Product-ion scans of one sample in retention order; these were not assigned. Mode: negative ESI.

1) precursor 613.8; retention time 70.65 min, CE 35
371.5:41 384.8:22 395.2:44 399.5:43 405.2:15 446.7:38 486.7:30 519.1:58 543.3:45 555.3:21 557.3:15 567.2:100 575.0:37 576.9:16 595.1:64 596.6:24 599.0:37 602.8:13

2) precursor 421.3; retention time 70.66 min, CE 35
129.2:17 185.3:45 269.5:16 283.3:16 307.4:24 318.2:39 339.3:81 341.2:22 357.4:99 359.1:20 363.3:19 367.5:21 375.0:99 376.5:44 377.5:44 387.1:23 403.2:100 405.0:65

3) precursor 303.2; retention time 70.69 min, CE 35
285.2:100 287.3:4

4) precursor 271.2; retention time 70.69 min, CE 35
92.8:5 199.2:2 209.3:2 211.3:4 225.3:14 227.2:100 235.1:9 243.3:3 253.2:66 255.2:43

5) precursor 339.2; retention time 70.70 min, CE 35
179.1:3 183.0:24 197.2:5 211.1:5 223.1:3 263.3:2 267.3:2 271.3:6 279.2:2 295.1:12 295.9:3 317.3:5 321.3:100 322.2:3 323.3:20

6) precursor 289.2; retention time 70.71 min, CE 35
271.3:55 272.2:100 274.4:2

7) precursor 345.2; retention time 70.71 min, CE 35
249.2:5 255.1:6 265.4:4 267.2:3 271.2:3 283.4:6 309.4:27 311.4:4 317.2:3 327.3:100 329.4:4

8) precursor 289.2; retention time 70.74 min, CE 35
271.2:100 273.2:2

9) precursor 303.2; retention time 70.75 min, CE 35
285.2:100 287.2:2

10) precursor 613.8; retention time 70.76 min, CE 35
378.2:44 384.2:20 415.5:22 455.2:33 460.2:29 471.2:56 477.1:63 538.3:23 540.1:46 541.3:44 545.4:40 558.3:32 567.9:43 568.7:37 570.3:45 578.2:48 595.7:100 598.6:28

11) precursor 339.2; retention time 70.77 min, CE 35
183.0:22 184.1:3 197.2:5 271.3:2 275.3:3 295.2:7 319.2:2 321.3:100 322.2:3 323.4:17 339.2:3

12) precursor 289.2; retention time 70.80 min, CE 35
271.2:100 273.2:2

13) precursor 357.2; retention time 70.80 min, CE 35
227.2:3 243.0:5 269.3:2 271.2:4 297.5:2 305.2:2 311.1:5 313.2:4 323.3:10 339.2:100 340.1:2 341.3:19

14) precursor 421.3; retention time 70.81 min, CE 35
163.1:12 204.9:10 323.2:13 325.1:48 332.9:11 339.3:47 357.4:63 359.2:10 363.8:14 374.9:100 376.9:14 377.8:14 383.1:14 385.2:10 386.1:8 389.1:26 392.4:8 403.4:66

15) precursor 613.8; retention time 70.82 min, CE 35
333.1:29 373.1:36 397.3:25 401.2:63 413.3:29 428.4:26 429.1:29 472.2:37 550.2:23 551.3:26 555.4:52 567.3:100 568.1:59 569.1:20 577.3:33 578.2:46 595.9:26 596.7:21

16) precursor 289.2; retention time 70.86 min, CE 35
271.2:100 273.2:2

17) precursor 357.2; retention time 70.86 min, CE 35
173.0:4 187.0:2 245.3:2 257.3:6 269.0:3 271.0:3 285.3:5 297.4:3 299.2:3 311.0:6 313.3:13 321.1:3 323.3:10 339.3:100 340.2:2 341.4:17

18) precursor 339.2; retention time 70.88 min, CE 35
170.1:5 183.0:27 184.1:3 197.0:3 244.0:7 271.2:4 295.2:6 303.2:3 321.3:100 322.2:2 323.4:15

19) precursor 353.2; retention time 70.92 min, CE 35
183.0:2 257.3:2 259.3:6 307.2:3 317.3:5 335.3:100 336.2:3 337.3:8

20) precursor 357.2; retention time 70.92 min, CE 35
131.0:2 201.1:2 229.1:5 253.4:2 257.3:3 271.2:2 283.3:2 285.4:3 291.3:2 295.2:3 311.3:2 312.9:2 315.4:3 321.4:3 323.3:5 339.2:100 340.2:2 341.3:13

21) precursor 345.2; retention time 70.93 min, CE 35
249.3:5 271.0:3 283.3:6 301.1:3 309.3:25 311.3:8 327.3:100 328.1:2

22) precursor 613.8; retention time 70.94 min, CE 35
223.1:52 328.1:28 354.8:59 385.0:24 387.9:26 469.1:100 477.4:42 518.1:51 521.4:25 538.2:63 551.3:32 558.2:29 559.1:41 567.1:60 568.1:55 568.9:42 592.9:50 595.6:92

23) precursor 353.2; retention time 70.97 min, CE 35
243.2:5 255.2:3 259.2:11 269.2:2 295.2:3 307.2:5 309.2:5 311.5:3 317.1:3 335.3:100 337.4:8

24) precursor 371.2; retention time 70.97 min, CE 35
171.1:3 213.2:4 229.2:3 286.9:2 305.2:3 311.6:5 313.0:2 317.2:2 325.2:5 327.1:6 335.4:8 339.3:8 343.2:5 353.3:100

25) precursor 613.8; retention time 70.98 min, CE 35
209.2:33 343.2:18 365.2:16 405.1:22 434.8:17 449.0:14 459.4:29 497.3:42 512.2:57 517.5:37 544.9:35 567.3:100 568.7:18 577.1:20 578.1:31 594.2:20 595.4:48 596.6:31

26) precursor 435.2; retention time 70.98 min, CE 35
269.3:25 287.1:31 304.9:48 339.2:33 343.3:31 347.2:19 351.1:36 367.1:27 371.3:24 389.5:16 390.9:74 391.7:37 399.4:26 400.1:14 407.4:24 416.6:58 417.3:100 423.0:20

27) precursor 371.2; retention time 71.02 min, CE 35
198.9:3 252.8:4 271.3:2 299.4:5 313.2:3 325.3:6 327.1:5 328.1:3 329.4:4 335.3:3 338.7:3 353.3:100 355.4:5

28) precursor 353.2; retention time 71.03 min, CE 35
253.4:3 257.4:3 259.4:12 267.2:4 283.5:2 307.2:4 309.2:6 311.2:5 317.3:5 335.3:100 336.3:2 337.3:12 353.1:3

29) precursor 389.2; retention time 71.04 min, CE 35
143.1:6 170.2:6 247.2:14 255.3:7 261.4:12 267.3:6 275.3:11 289.3:7 293.8:6 303.4:16 327.2:8 333.3:11 343.4:26 345.0:7 347.2:9 353.1:12 371.3:100 372.0:8

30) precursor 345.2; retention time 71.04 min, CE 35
187.0:3 251.3:2 265.4:3 283.3:6 301.1:7 309.4:36 311.3:11 327.3:100 328.4:4

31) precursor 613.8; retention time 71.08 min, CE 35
179.8:34 229.4:19 311.1:19 348.0:18 455.1:46 477.9:50 481.3:19 509.6:27 530.8:25 542.1:22 552.0:35 567.2:100 568.1:87 569.5:60 585.5:47 595.1:81 596.0:25 606.3:22

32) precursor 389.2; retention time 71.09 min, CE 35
187.2:6 213.3:7 219.0:5 257.3:5 261.3:12 275.3:7 289.3:16 303.3:7 337.3:6 343.4:9 345.1:15 353.1:9 357.3:5 361.4:6 369.3:10 371.3:100 372.3:20 373.2:7

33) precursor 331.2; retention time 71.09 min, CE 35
169.2:2 185.2:3 215.2:10 235.1:2 253.2:3 259.1:2 271.0:2 277.4:5 287.0:6 295.2:20 311.3:12 313.3:100 314.3:2

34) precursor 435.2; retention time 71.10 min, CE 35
152.9:20 285.0:45 297.4:19 305.2:26 322.8:21 331.9:21 335.2:32 339.2:24 341.2:21 353.7:51 355.0:21 365.7:21 371.3:55 374.9:30 389.0:57 399.2:100 416.9:78 417.7:28

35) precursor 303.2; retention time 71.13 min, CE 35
285.3:100

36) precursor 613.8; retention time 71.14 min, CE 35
222.0:9 228.9:34 322.1:9 402.4:7 403.1:28 423.1:19 425.4:15 479.5:7 517.3:15 529.1:27 545.1:23 567.0:21 568.8:33 569.4:11 595.4:100 596.3:26 599.2:17 604.5:49

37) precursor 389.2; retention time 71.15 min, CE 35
143.2:7 173.0:8 213.3:10 274.9:6 283.5:6 289.4:11 293.0:7 300.2:7 321.0:11 327.5:19 335.6:8 343.3:18 345.1:14 353.3:27 370.5:14 371.2:100 372.2:13 373.4:15

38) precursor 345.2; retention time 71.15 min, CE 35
257.2:3 283.2:3 301.0:5 309.2:21 311.4:4 326.8:7 327.4:100

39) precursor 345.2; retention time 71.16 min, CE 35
265.3:2 285.3:2 309.3:25 311.4:6 327.3:100

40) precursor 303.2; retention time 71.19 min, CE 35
285.2:100

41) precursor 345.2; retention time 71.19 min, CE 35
249.1:3 267.4:2 271.2:2 283.3:4 301.1:4 309.2:26 311.4:5 327.3:100

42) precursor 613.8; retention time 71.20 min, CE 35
259.4:78 274.9:61 392.5:79 460.3:48 461.7:42 524.1:51 525.5:100 526.3:44 537.6:50 545.7:45 549.3:61 567.2:79 568.8:61 576.5:69 595.3:50 596.4:55 597.1:67 604.3:42

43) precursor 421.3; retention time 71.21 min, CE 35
183.8:27 319.7:13 321.7:22 325.2:93 326.1:9 335.0:7 339.4:74 357.5:84 359.4:16 373.8:14 374.8:41 377.2:61 385.2:24 386.4:16 402.1:12 403.3:100 404.1:19 417.1:17

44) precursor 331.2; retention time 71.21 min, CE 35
185.2:3 215.2:11 234.9:4 295.3:5 313.3:100 314.2:3

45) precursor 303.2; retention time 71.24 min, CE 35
285.2:100 287.3:3

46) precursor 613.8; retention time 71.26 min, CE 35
236.9:12 471.4:10 486.3:12 498.7:16 505.9:10 510.3:13 518.2:12 523.1:28 557.1:17 561.1:16 567.2:69 567.9:82 569.5:12 572.7:40 577.3:24 578.0:14 595.0:19 596.1:100

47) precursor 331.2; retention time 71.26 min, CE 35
146.8:3 185.0:8 215.1:8 218.2:2 234.9:4 269.1:4 285.2:6 287.2:5 295.2:5 311.2:7 313.2:100 331.1:3

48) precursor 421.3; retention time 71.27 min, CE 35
150.9:12 227.0:9 321.0:13 329.3:10 339.3:64 341.4:11 343.1:11 345.4:11 357.3:100 359.1:16 361.5:12 363.1:29 375.3:62 377.4:21 383.2:25 385.4:16 403.3:31 404.2:22

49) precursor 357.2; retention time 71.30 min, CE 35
141.0:2 242.9:3 285.2:3 287.3:3 299.5:2 310.9:8 313.0:3 315.6:3 323.4:4 339.3:100 341.3:8

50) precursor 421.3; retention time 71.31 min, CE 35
142.2:12 237.0:8 279.0:10 289.1:10 307.3:10 325.1:67 326.4:29 333.3:35 337.3:11 339.1:27 347.3:11 357.3:65 363.2:21 374.9:78 377.1:19 401.8:12 403.3:100 405.3:16

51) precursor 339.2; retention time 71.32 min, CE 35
183.0:24 184.0:4 197.2:3 243.9:3 255.3:2 295.3:18 297.0:2 303.3:5 305.3:2 311.4:4 321.3:100 323.3:12

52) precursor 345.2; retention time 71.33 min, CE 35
249.3:3 267.2:3 271.2:2 299.1:2 309.3:18 311.2:6 327.3:100 329.5:3

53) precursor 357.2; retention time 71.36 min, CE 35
257.4:4 271.3:3 285.1:3 299.2:4 311.2:7 321.3:3 322.8:3 339.3:100 340.6:8 341.3:9

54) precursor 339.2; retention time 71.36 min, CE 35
169.8:3 183.1:28 197.1:4 227.1:2 269.2:3 275.6:3 277.5:5 293.2:3 321.3:100 322.0:5 323.3:12 339.4:4

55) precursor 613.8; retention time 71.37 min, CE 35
264.0:17 357.7:23 410.1:48 440.4:21 442.4:18 452.6:18 455.4:76 459.5:33 466.9:29 516.7:84 526.3:23 562.5:87 569.0:100 577.4:46 578.3:41 595.2:79 596.5:78 613.8:28

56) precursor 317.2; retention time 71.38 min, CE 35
271.0:4 273.0:3 281.1:2 299.4:100 301.2:4

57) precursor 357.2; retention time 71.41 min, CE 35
187.0:3 200.9:4 215.1:3 229.1:2 285.3:2 299.5:3 311.1:7 313.2:7 321.4:4 323.2:6 339.3:100 341.3:18

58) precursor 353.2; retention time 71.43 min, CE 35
241.3:2 257.2:4 259.3:4 307.1:2 317.2:4 335.3:100 337.4:11

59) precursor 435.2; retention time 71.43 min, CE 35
241.2:17 245.3:31 259.4:32 270.9:20 306.9:21 339.0:55 343.2:36 353.5:66 361.0:69 367.4:17 378.3:18 379.4:17 391.4:45 393.4:19 399.3:41 400.5:33 417.2:100 418.2:17

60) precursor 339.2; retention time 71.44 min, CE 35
183.1:22 183.9:4 283.3:2 295.5:4 321.3:100 322.2:6 323.3:8

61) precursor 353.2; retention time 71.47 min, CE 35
243.3:3 257.3:4 263.2:3 307.2:5 309.3:10 317.4:5 318.3:2 319.3:4 335.3:100 336.5:7 337.3:17

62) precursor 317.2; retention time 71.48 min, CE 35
273.2:4 299.3:100 301.2:4

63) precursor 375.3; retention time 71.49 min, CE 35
143.0:3 187.2:7 283.5:3 287.2:3 295.2:18 307.2:5 313.3:7 315.1:8 317.1:8 329.3:11 333.2:3 339.3:39 343.4:19 347.1:12 357.3:100 359.0:12 361.0:4 366.2:3

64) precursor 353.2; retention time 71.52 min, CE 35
182.9:2 229.2:2 259.2:9 285.3:2 293.2:2 306.8:6 309.2:9 315.2:2 318.9:2 335.2:100 337.2:25

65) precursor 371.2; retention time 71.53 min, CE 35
241.2:2 253.1:2 257.3:2 277.4:3 285.3:3 287.6:2 301.2:3 309.2:4 311.1:5 325.1:8 327.2:5 328.2:2 335.3:7 353.2:100

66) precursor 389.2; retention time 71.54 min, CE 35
215.1:7 227.4:10 243.1:9 275.3:6 281.0:6 292.9:5 301.4:8 303.4:6 321.3:5 327.2:9 329.1:10 335.3:11 339.3:10 343.1:25 346.4:8 353.1:22 371.2:100 372.0:6

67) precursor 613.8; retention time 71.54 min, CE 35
213.4:21 323.4:22 339.4:21 370.2:14 467.4:16 499.2:18 520.5:17 528.2:14 528.9:13 543.2:15 552.2:29 567.1:14 568.7:14 570.0:17 575.6:15 578.3:17 582.3:18 595.5:100

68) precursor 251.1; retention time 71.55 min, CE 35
96.9:4 123.1:12 124.1:6 143.0:7 149.2:8 163.0:3 166.9:8 179.1:14 193.2:20 195.0:11 206.7:21 207.3:82 209.2:31 215.0:18 222.3:18 229.8:12 233.2:100 251.3:59

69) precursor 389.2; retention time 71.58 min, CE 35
128.6:9 185.2:11 214.8:7 247.2:6 261.1:15 289.2:12 291.4:9 293.0:24 329.3:9 339.3:6 341.2:6 342.1:7 343.0:18 344.3:8 345.3:20 353.4:28 371.3:100 372.5:13

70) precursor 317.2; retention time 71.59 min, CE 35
271.1:4 273.1:7 299.2:100 301.3:2

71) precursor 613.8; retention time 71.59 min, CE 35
327.4:18 346.4:14 353.1:15 397.5:21 458.1:17 472.0:14 480.0:19 481.1:16 544.9:17 546.0:28 548.7:15 565.1:15 567.1:100 568.0:58 569.3:21 595.3:54 596.3:46 598.1:12

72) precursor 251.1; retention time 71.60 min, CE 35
95.8:21 96.8:19 110.2:12 110.9:6 125.1:8 177.2:9 189.1:9 205.2:23 207.2:100 208.3:10 209.1:36 214.8:17 215.8:5 222.2:23 223.2:5 233.1:60 235.1:20 251.2:74

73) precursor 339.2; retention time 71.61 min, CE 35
183.0:27 183.9:4 198.2:4 239.1:3 240.1:2 271.4:4 283.4:3 295.0:9 303.1:4 320.2:3 321.3:100 323.4:20 335.0:2 336.9:3

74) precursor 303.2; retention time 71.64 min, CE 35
285.2:100 287.2:5

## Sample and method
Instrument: LTQ-FT (Thermo Fisher Scientific)
Sample: blank or medium control
Project: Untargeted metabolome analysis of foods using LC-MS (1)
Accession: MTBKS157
